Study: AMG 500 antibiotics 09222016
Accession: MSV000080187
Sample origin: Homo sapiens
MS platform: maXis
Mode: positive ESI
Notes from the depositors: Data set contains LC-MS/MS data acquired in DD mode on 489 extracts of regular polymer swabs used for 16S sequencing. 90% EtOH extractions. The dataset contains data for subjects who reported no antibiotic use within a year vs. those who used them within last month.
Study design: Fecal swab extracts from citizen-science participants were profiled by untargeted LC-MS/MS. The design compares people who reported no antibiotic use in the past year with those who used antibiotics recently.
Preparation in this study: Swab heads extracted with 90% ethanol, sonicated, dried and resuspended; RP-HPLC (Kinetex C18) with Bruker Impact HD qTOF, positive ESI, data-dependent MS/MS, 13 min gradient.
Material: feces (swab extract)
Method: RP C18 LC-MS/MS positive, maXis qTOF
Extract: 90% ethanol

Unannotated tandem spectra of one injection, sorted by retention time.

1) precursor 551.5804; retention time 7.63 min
strong (>30%): 107.1161 109.1328 119.1193 121.1354 133.1389 135.1553 145.1422 157.1456 159.1621 175.1964 197.1877
medium (5-30%): 95.1115 105.0992 131.1219 143.1250 161.1774 173.1816 201.2206

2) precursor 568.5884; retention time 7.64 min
strong (>30%): 105.1009 107.1157 119.1194 121.1352 131.1222 133.1383 135.1559 143.1251 145.1424 147.1585 157.1444 159.1621 171.1658 175.1964 197.1893 209.1905 476.4995 568.5896

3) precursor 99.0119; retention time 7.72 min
strong (>30%): 99.0126
medium (5-30%): 80.9971

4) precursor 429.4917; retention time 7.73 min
strong (>30%): 429.4914
medium (5-30%): 81.0926 311.3822
weak (<5%): 95.1112 109.1329 119.1194 123.1500 135.1221 145.1409 157.1455 159.1581 164.1293 177.1727 185.1844 191.1601 192.1641 411.4758 412.4811

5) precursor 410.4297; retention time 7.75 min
strong (>30%): 81.0923 109.1314 151.1169 189.1437 410.4302
medium (5-30%): 83.1093 135.1536 150.1084 159.1201 165.1377 175.1970 177.1389 191.1613 203.1651 205.1767 206.1806 218.1882 231.2024

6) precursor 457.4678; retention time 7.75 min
strong (>30%): 311.3785 457.4666
medium (5-30%): 109.1323 133.1246 135.1533 140.0961 165.1382 175.1992 205.2519 206.1698 231.2076 255.2163 289.2310 310.8789 315.2788 415.4713 454.4833 455.4966

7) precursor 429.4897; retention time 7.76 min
strong (>30%): 429.4890
medium (5-30%): 81.0922 97.1264 109.1329 121.1378 123.1506 147.1572 169.1399 171.1660 175.1595 185.1843 257.2635 311.3773 393.4633 413.4916 427.4777
weak (<5%): 253.2645 363.9802

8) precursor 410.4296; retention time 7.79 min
strong (>30%): 151.1165 410.4288
medium (5-30%): 81.0925 93.0952 95.1105 109.1310 123.1504 135.1532 150.1077 152.1210 165.1354 189.1413 191.1584 203.1627 206.1872 217.1797 231.2047 408.4134

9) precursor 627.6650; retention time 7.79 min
strong (>30%): 83.1071 106.0789 145.0992 223.2654 237.2835 266.3173 280.3007 294.3187 312.3341 399.3949 609.6412
medium (5-30%): 163.1172 175.1847 224.2671 281.3014 330.3468 367.3588 385.3791

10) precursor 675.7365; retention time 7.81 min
strong (>30%): 357.3754
medium (5-30%): 87.0684 133.1366 195.1938 211.2056 221.2160 261.2532 283.3401 358.3805 538.6658
weak (<5%): 95.1124 117.1216 121.1346 147.1577 161.1770 163.1918 215.2375 247.2396

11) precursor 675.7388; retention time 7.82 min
strong (>30%): 357.3747
medium (5-30%): 107.1134 133.1353 147.1576 163.1910 221.2108 247.2353 261.2534 283.3406 299.3382 339.3558 358.3784 538.6667
weak (<5%): 149.1734 161.1754 247.3118 275.2752 673.6962

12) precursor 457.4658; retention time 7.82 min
strong (>30%): 457.4654
medium (5-30%): 110.0945 123.1516 150.1303 179.1184 184.1832 330.3696 386.4410 397.4792 413.4539 454.4713 455.4707
weak (<5%): 181.1573 191.1187 310.3560 311.3886 358.4376 442.5041

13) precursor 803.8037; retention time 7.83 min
strong (>30%): 803.8016
weak (<5%): 97.1261 99.0125 108.1190 117.1224 133.1204 177.1625 233.2354 267.2408 367.4537 369.4187 371.4337 463.3813 782.8097 783.8165 799.8453 800.8527 801.7764

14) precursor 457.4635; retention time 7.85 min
strong (>30%): 457.4628
medium (5-30%): 99.0126 109.1338 117.0959 121.1340 143.1672 162.1135 191.1733 234.2401 289.2376 301.3289 393.4538 397.4887 412.4697 438.5185 439.4621 455.4592 455.5251

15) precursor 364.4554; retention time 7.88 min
strong (>30%): 81.0927 98.1248 108.9540 123.1151 123.1494 141.1078 149.1774 155.1661 167.1303 182.2016 185.1762 195.1862 290.3614 324.6848 345.4224 358.2534 362.4127 362.4371

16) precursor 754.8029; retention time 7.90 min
strong (>30%): 357.3739 367.4554
medium (5-30%): 121.1337 133.1202 283.3395 358.3730 359.3868 737.7742 754.8005
weak (<5%): 89.0853 109.1308 163.1919 181.1727 186.1733 339.3637 360.3954 411.4885 715.7676

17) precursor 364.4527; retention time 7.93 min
strong (>30%): 364.4510
medium (5-30%): 81.0894 98.0859 109.1301 121.1295 123.1137 126.0960 147.1563 181.1444
weak (<5%): 95.0733 165.1362 229.2595 238.2789 348.9765 362.4156

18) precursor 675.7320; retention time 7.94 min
strong (>30%): 299.3378 357.3735
medium (5-30%): 81.0918 123.1481 147.1551 163.1912 169.1470 217.2541 221.2142 261.2538 275.2714 283.3418 300.3427 311.3540 339.3592 358.3765 538.6577 673.6711

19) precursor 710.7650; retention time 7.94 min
strong (>30%): 367.4543
medium (5-30%): 89.0835 133.1200 693.7411 694.7391 710.7616
weak (<5%): 175.1783 177.1635 313.3611 339.3634 499.5612 708.6728

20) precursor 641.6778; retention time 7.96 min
strong (>30%): 106.0777 266.3136 294.3194 312.3315 330.3498 399.3892 623.6597
medium (5-30%): 83.1095 95.1112 135.1503 145.1002 163.1149 237.2854 295.3225 381.3730 395.3926 400.4041 417.4085

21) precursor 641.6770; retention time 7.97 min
strong (>30%): 106.0795 145.0988 266.3202 294.3190 312.3356 381.3763 399.3916 623.6625
medium (5-30%): 81.0914 95.1109 121.1306 123.1495 219.2697 237.2820 295.3251 308.3407 330.3511 400.3941

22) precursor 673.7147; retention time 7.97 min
strong (>30%): 299.3371 357.3723 671.6807
medium (5-30%): 97.1264 109.1304 121.1367 135.1534 147.1543 149.1699 163.1871 175.1886 300.3380 355.3540 356.3540 358.3748 373.3682 375.3815 670.6729

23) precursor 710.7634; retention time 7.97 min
strong (>30%): 367.4530
medium (5-30%): 311.3858 693.7394 710.7684
weak (<5%): 131.1421 313.3602 339.4088 694.7263

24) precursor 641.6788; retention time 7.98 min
strong (>30%): 106.0783 294.3188 399.3897
medium (5-30%): 81.0924 145.0985 163.1143 219.2691 237.2837 266.3165 295.3239 308.3392 312.3343 326.3540 330.3500 381.3751 395.3845 413.4097 623.6594

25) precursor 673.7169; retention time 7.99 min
strong (>30%): 671.6820
medium (5-30%): 299.3367 355.3537 357.3713 358.3817 670.6673
weak (<5%): 95.1102 109.1320 147.1547

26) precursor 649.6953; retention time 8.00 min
strong (>30%): 367.4533
medium (5-30%): 283.3321 368.4560
weak (<5%): 81.0915 89.0829 177.1581

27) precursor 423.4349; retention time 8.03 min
strong (>30%): 81.0924 165.1336
medium (5-30%): 95.1110 107.1148 109.1326 111.1457 119.1123 121.0969 121.1329 122.1060 123.1467 164.1255 166.1381 177.1364 203.1608 205.1745 206.1828 421.4594

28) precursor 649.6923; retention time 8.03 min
strong (>30%): 367.4521
medium (5-30%): 368.4547
weak (<5%): 89.0820 133.1209 369.4559

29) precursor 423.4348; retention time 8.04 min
strong (>30%): 81.0916 165.1329
medium (5-30%): 93.0951 95.1110 107.1151 109.1301 119.1151 123.1486 135.1504 137.1672 149.1722 175.1932 203.1589 205.1756 243.1978 259.3084 421.4631 423.4392

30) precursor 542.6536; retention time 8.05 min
strong (>30%): 524.6415 542.6514
medium (5-30%): 81.0920 95.1088 109.1270 123.1474 142.0621 189.1379 254.3188 272.3282 274.3441 506.6198 525.6447 526.6483 539.6692 540.5842
weak (<5%): 83.1069 107.1122

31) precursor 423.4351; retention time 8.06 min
strong (>30%): 81.0920 165.1336 421.4550
medium (5-30%): 95.1100 109.1285 121.1302 123.1474 135.1500 137.1677 149.1694 164.1255 166.1373 203.1597 205.1723 205.2494 231.1963 231.2728 423.4326

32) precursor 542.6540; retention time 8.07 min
strong (>30%): 524.6373 525.6411 542.6536
medium (5-30%): 81.0948 83.1086 95.1106 142.0647 526.6344
weak (<5%): 107.1139 237.2828 254.3170 294.3515 312.3690 314.3515 522.6180 539.5624 540.5736

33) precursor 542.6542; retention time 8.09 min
strong (>30%): 524.6375 542.6572
medium (5-30%): 83.1066 95.1099 97.1261 109.1309 142.0624 522.6177 525.6413 526.6494 540.5408
weak (<5%): 81.0905 121.1313 133.1243 258.3052 288.3546 523.6234 539.5569

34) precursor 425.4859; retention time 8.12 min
strong (>30%): 95.1109 109.1290 121.1318 135.1484 193.2099 231.2740 423.4335 423.4698 425.4857
medium (5-30%): 93.0947 119.1181 161.1739 165.1346 175.1959 189.2072 205.2451 217.2485 259.3094

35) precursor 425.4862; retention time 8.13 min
strong (>30%): 85.0505 95.1105 109.1291 119.1184 121.1314 123.1470 137.1664 423.4325 423.4684 425.4903
medium (5-30%): 81.0899 149.1687 165.1358 189.2125 191.2276 193.2084 231.2716 245.2863

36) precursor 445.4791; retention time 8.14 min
strong (>30%): 97.1246 99.0106 111.1450 123.1458 135.1154 137.0939 161.1345 165.1353 177.1369 177.1692 179.1178 181.1264 235.2257 385.4431 417.4761 425.4868 443.4119 445.4758

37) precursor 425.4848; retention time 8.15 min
strong (>30%): 95.1089 219.2299 423.4360 423.4873 425.4828
medium (5-30%): 81.0892 83.1111 105.0968 119.1168 121.1329 137.1666 163.1859 165.1399 203.2288 257.2906 283.3082 407.4004 407.4773

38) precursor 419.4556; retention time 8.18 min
strong (>30%): 153.0929 419.4552
medium (5-30%): 95.1081 125.0898 154.0966 417.4852
weak (<5%): 120.1136 123.1442 126.0975 141.0901 163.1522 195.1764 245.2876 251.1405

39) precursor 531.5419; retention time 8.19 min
strong (>30%): 105.0270 345.2952
medium (5-30%): 77.0255 83.1085 97.1260 111.1432 123.0421 346.2969 510.6212 511.6185 528.5698 531.5431
weak (<5%): 107.1108 119.1139 291.2690 347.2972 482.5585 529.5966

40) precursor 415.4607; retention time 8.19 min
strong (>30%): 151.1128
medium (5-30%): 95.1096 97.1263 125.0914 152.1169 153.0936 163.1148 177.1358 191.1545 205.1699 219.1922 413.4802 415.4593
weak (<5%): 83.1061 85.1215 105.0934 119.1170 165.1277

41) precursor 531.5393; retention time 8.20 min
strong (>30%): 105.0264
medium (5-30%): 77.0243 97.1243 123.0414 273.2520 345.2939 510.6120 531.5426
weak (<5%): 83.1052 95.1090 111.1449 125.1631 177.0635 262.3147 346.3002 528.5739

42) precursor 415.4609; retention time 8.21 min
strong (>30%): 151.1124 177.1346
medium (5-30%): 123.1091 135.1134 152.1150 153.0929 165.1305 191.1515 205.1742 415.4583
weak (<5%): 81.0903 111.1441 187.1596 219.1931 413.4799

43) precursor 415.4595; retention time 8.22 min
strong (>30%): 151.1128 177.1344
medium (5-30%): 135.1159 152.1158 153.0922 165.1318 191.1536 205.1722 415.4591
weak (<5%): 123.1101 159.1219 161.1354 163.1534 176.1304 178.1365 206.1752 219.1919 413.4842

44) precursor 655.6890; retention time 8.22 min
strong (>30%): 145.0970 280.3323 308.3349 326.3509 395.3888 637.6747
medium (5-30%): 83.1060 106.0765 116.0637 163.1120 233.2833 251.3003 309.3383 330.3455 396.3978 413.4022 431.4204 638.6727

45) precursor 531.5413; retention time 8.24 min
strong (>30%): 105.0268 345.2971 510.6177
medium (5-30%): 77.0251 81.0917 97.1265 111.1454 123.0415 125.1615 273.2534 291.2692 346.2979 363.3107 482.5576 511.6213 528.5752 528.6381 531.5436

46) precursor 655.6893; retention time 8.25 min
strong (>30%): 106.0764 308.3345 413.4027
medium (5-30%): 95.1078 116.0624 145.0971 233.2837 251.3000 280.3318 309.3382 326.3501 330.3466 331.3463 395.3899 396.3905 431.4237 637.6724 638.6809

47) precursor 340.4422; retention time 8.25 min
strong (>30%): 88.0976 95.1064 338.4009 338.4190
medium (5-30%): 81.0887 83.1054 95.1339 97.1266 111.1437 114.1185 121.1357 125.1628 144.1735 195.2213 200.2523 228.2883 277.2721 298.0836

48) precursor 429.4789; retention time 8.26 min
strong (>30%): 165.1322 429.4795
medium (5-30%): 121.1311 135.1147 137.1296 149.1319 163.1509 166.1340 175.1567 176.1304 177.1331 191.1541 201.1741 203.1588 205.1729 233.2105
weak (<5%): 85.0494 151.1132

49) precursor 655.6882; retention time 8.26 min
strong (>30%): 106.0761 145.0978 280.3307 308.3334 413.4064
medium (5-30%): 83.1060 95.1117 123.1475 233.2844 251.2985 309.3386 312.3290 326.3490 330.3453 395.3867 396.3928 414.4097 637.6700

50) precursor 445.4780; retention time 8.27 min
strong (>30%): 81.0900 83.1065 95.1105 139.1096 307.3782 445.4753
medium (5-30%): 93.0937 97.1261 109.1303 119.1129 121.0943 123.1477 125.1627 137.0911 163.0992 163.1898 178.1240 417.4759

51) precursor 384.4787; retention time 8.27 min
strong (>30%): 83.1077 85.0850 85.1189 95.1090 97.0889 97.1254 109.0925 111.1443 120.1103 129.1001 149.1685 173.1507 184.2204 187.1708 266.0883 330.8486 382.4435
medium (5-30%): 91.0771

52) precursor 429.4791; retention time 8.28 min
strong (>30%): 165.1318 429.4793
medium (5-30%): 137.1294 149.1329 163.1519 166.1361 177.1340 191.1538 205.1720 219.1934
weak (<5%): 81.0904 95.1102 175.1541 187.1579 203.1583 233.2097 289.2841 303.3060

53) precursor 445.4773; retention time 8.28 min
strong (>30%): 81.0897 83.1063 95.1082 137.0967 139.1094 289.3588 307.3771 417.4722
medium (5-30%): 85.1224 93.0930 97.1265 111.1434 121.1305 123.1428 125.1617 163.1888 165.0953 445.4768

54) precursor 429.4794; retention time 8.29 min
strong (>30%): 165.1322 429.4793
medium (5-30%): 135.1144 137.1293 149.1336 163.1524 166.1354 177.1344 191.1541 203.1561 205.1718 219.1931 233.2135
weak (<5%): 81.0916 121.1320 131.1167 175.1215 189.1377

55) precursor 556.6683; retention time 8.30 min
strong (>30%): 538.6505 539.6588 556.6688
medium (5-30%): 81.0900 83.1069 95.1094 283.3330 520.6415 521.6437 540.6665 554.5915
weak (<5%): 203.2259 263.3168 268.3272 288.3598 303.3788 312.3680 554.6653

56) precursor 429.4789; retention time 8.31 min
strong (>30%): 165.1317 429.4791
medium (5-30%): 95.1098 137.1295 149.1327 163.1521 166.1353 177.1338 191.1538 205.1729 219.1908
weak (<5%): 109.1289 121.1303 135.1136 177.1705 203.1576 233.2104 247.2304

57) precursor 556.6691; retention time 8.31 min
strong (>30%): 538.6518 539.6584 556.6682
medium (5-30%): 81.0932 83.1060 95.1098 97.1250 135.1512 288.3602 496.5875 520.6331 521.6447 536.6401 540.6487 554.5571
weak (<5%): 125.1295 147.1532 286.3476

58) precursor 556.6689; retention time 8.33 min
strong (>30%): 538.6510 539.6563 556.6676
medium (5-30%): 81.0898 95.1079 121.1309 124.1169 520.6306 521.6472 540.6614
weak (<5%): 97.0871 135.1504 286.3424 294.3478 302.3782 536.6423 553.6693 554.5846

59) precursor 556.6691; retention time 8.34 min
strong (>30%): 538.6542 539.6606 556.6685
medium (5-30%): 520.6384 521.6387
weak (<5%): 97.1270 123.1463 124.1197 268.3283 536.6271 540.6545 554.5865

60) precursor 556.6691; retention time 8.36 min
strong (>30%): 538.6533 539.6570 556.6685
medium (5-30%): 520.6395 521.6436 540.6641
weak (<5%): 81.0896 83.1066 97.1259 254.3110 272.3269

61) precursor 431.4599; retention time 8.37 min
strong (>30%): 99.0093 151.1126 165.1330 167.1122 429.4809 431.4583
medium (5-30%): 81.0905 117.0251 149.1341 153.0923 163.1522 166.1350 177.1335 189.1397 191.1548 205.1735 207.1532 219.1928

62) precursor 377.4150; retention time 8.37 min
strong (>30%): 251.2406 377.4160
medium (5-30%): 81.0909 83.1039 107.1130 125.1638 155.1277 157.1385 165.1126 171.1596 177.1753 197.1809 211.2057 225.2200 237.2246 253.2592 254.2573 293.3033

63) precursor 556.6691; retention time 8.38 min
strong (>30%): 538.6543 539.6581 556.6688
medium (5-30%): 520.6403 540.6602
weak (<5%): 81.0903 95.1091 254.3108 521.6380

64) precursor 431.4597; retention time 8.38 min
strong (>30%): 99.0090 151.1131 165.1318 167.1121 429.4779 431.4589
medium (5-30%): 81.0902 117.0235 137.0955 149.1348 163.1156 163.1544 165.0945 166.1352 175.1189 177.1332 189.1378 191.1539

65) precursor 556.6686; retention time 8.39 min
strong (>30%): 538.6542 539.6569 556.6697
medium (5-30%): 520.6406 521.6451 540.6605
weak (<5%): 83.1071 254.3114 272.3284 536.6396

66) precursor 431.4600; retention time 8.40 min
strong (>30%): 99.0090 151.1129 165.1317 167.1118 429.4806 431.4591
medium (5-30%): 95.1105 117.0249 149.1339 163.1187 163.1518 165.1009 177.1340 191.1535 205.1739 207.1527 219.1918 413.4499

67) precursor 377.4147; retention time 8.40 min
strong (>30%): 83.1070 183.1582 252.2509 253.2545 377.4160
medium (5-30%): 93.0926 95.1108 105.0984 121.1289 131.1210 155.1221 163.1902 169.1401 181.1484 223.2125 225.2280 227.2587 359.4281

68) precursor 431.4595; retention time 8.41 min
strong (>30%): 99.0092 165.1312 429.4795 431.4600
medium (5-30%): 117.0246 135.1133 137.0952 151.1121 163.1527 165.0970 166.1358 167.1116 177.1339 189.1379 191.1541 205.1750 219.1918 413.4421

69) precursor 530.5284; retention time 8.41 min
strong (>30%): 165.1319 430.4884
medium (5-30%): 121.0938 136.1206 137.1289 164.1236 166.1353 205.1725 265.1710 431.4910 432.4982
weak (<5%): 149.1339 482.5539

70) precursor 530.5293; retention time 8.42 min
strong (>30%): 165.1319 430.4872 431.4922
medium (5-30%): 137.1315 149.1338 164.1239 166.1376 265.1732 432.4973
weak (<5%): 121.0959 136.1230

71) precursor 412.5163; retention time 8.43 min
strong (>30%): 151.1126 191.1505
medium (5-30%): 81.0895 83.1050 105.0975 109.1291 111.1416 120.1225 123.1127 123.1462 145.1369 173.1366 177.1357 181.1454 341.4030 395.0893 410.4457 410.4960

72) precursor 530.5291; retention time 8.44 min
strong (>30%): 165.1316 430.4872
medium (5-30%): 137.1307 164.1241 166.1333 265.1716 431.4947 432.4943
weak (<5%): 121.0949 136.1212 149.1346 205.1726

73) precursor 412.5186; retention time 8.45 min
strong (>30%): 95.1110 109.1287 123.1094 151.1118 395.4863 410.4542 410.4891
medium (5-30%): 81.0909 82.0947 85.1201 105.0957 123.1474 125.1656 152.1179 165.1342 177.1424 192.1563 409.4813

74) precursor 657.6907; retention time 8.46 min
strong (>30%): 657.6890
weak (<5%): 106.0765 122.1326 128.1152 173.1727 187.2030 197.1313 251.3024 279.2895 283.3328 308.3311 309.3448 311.3648 326.3437 414.3961 637.6799 654.6647 654.6917
